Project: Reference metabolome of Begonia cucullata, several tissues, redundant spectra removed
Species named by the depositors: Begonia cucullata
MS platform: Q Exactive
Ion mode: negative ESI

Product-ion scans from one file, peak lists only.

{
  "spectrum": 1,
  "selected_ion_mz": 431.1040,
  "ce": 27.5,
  "mz": [88.9880, 60.9930],
  "intensity": [100, 12]
}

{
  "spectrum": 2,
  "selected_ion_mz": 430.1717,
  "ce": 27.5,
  "mz": [61.9883],
  "intensity": [100]
}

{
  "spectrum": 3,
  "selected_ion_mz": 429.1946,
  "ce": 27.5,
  "mz": [115.9207, 429.1948, 172.9546, 116.9286, 99.9258, 116.9208, 100.9336],
  "intensity": [100, 7, 6, 5, 5, 4, 3]
}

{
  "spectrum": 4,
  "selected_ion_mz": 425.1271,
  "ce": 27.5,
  "mz": [116.9286, 99.9258, 115.9208, 389.1059, 425.1272, 403.0846, 407.1154, 390.1079, 100.9338, 117.9288, 61.9883, 421.0949, 100.9260],
  "intensity": [100, 85, 74, 39, 24, 8, 6, 6, 6, 5, 5, 4, 4]
}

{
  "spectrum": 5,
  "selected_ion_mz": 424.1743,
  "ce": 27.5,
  "mz": [61.9883],
  "intensity": [100]
}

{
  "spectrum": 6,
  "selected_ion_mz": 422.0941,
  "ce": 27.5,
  "mz": [61.9883, 85.0295, 59.0138],
  "intensity": [100, 14, 4]
}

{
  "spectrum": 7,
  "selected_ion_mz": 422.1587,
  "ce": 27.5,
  "mz": [61.9883],
  "intensity": [100]
}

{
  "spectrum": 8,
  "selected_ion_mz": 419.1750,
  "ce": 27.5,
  "mz": [96.9601, 79.9574, 419.1741, 61.9883, 80.9652, 59.0138],
  "intensity": [100, 81, 71, 19, 13, 4]
}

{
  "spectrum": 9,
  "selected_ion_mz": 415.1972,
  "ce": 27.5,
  "mz": [88.9880, 61.9883, 59.0138, 60.9930, 209.1184, 194.0816, 73.0294, 307.1913],
  "intensity": [100, 23, 19, 17, 16, 7, 4, 4]
}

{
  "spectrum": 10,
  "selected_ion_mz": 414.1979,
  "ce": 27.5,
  "mz": [61.9883],
  "intensity": [100]
}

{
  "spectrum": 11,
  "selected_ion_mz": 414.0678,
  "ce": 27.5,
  "mz": [61.9883, 59.0138],
  "intensity": [100, 6]
}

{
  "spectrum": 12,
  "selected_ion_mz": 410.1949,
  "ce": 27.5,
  "mz": [61.9883],
  "intensity": [100]
}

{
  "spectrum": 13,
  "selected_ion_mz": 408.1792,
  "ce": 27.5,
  "mz": [61.9883, 59.0138],
  "intensity": [100, 4]
}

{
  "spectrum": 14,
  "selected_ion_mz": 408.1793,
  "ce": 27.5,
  "mz": [61.9883],
  "intensity": [100]
}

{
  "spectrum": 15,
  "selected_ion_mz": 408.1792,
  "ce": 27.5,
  "mz": [61.9883],
  "intensity": [100]
}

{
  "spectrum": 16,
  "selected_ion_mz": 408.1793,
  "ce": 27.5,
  "mz": [61.9883],
  "intensity": [100]
}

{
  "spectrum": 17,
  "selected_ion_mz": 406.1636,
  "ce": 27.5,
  "mz": [61.9883],
  "intensity": [100]
}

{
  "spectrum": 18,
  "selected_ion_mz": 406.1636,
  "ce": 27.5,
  "mz": [61.9883],
  "intensity": [100]
}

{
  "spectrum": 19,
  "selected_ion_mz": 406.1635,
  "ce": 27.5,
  "mz": [61.9883],
  "intensity": [100]
}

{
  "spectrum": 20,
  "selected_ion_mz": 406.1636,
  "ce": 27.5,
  "mz": [61.9883],
  "intensity": [100]
}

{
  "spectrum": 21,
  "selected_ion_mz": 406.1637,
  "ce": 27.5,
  "mz": [61.9883],
  "intensity": [100]
}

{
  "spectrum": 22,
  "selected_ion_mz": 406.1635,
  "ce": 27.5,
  "mz": [61.9883],
  "intensity": [100]
}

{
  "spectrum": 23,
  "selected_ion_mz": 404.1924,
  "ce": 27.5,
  "mz": [61.9883],
  "intensity": [100]
}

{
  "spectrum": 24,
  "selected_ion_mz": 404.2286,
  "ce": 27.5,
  "mz": [61.9883],
  "intensity": [100]
}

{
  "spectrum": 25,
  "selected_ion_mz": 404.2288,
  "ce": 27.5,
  "mz": [61.9883, 59.0138, 78.9591],
  "intensity": [100, 6, 4]
}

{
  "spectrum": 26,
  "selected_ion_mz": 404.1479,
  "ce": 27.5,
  "mz": [61.9883],
  "intensity": [100]
}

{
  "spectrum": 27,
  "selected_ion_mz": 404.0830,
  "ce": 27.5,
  "mz": [61.9883, 179.0349, 85.0295, 135.0451, 191.0199, 209.0299, 341.0869],
  "intensity": [100, 19, 12, 9, 5, 4, 3]
}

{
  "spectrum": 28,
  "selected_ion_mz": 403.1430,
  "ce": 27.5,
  "mz": [403.1428, 61.9883, 96.9601, 79.9574, 78.9590, 80.9652, 209.1182, 305.1751, 59.0138, 158.9255],
  "intensity": [100, 93, 81, 73, 19, 16, 11, 8, 8, 3]
}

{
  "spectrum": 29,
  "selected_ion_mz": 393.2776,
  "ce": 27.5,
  "mz": [61.9882, 303.7438, 190.2453, 169.8990, 123.1048, 102.0051, 91.0352],
  "intensity": [100, 57, 54, 51, 50, 49, 48]
}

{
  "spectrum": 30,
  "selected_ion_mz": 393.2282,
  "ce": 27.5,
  "mz": [59.0138, 61.9883, 257.1545, 96.9600],
  "intensity": [100, 7, 4, 3]
}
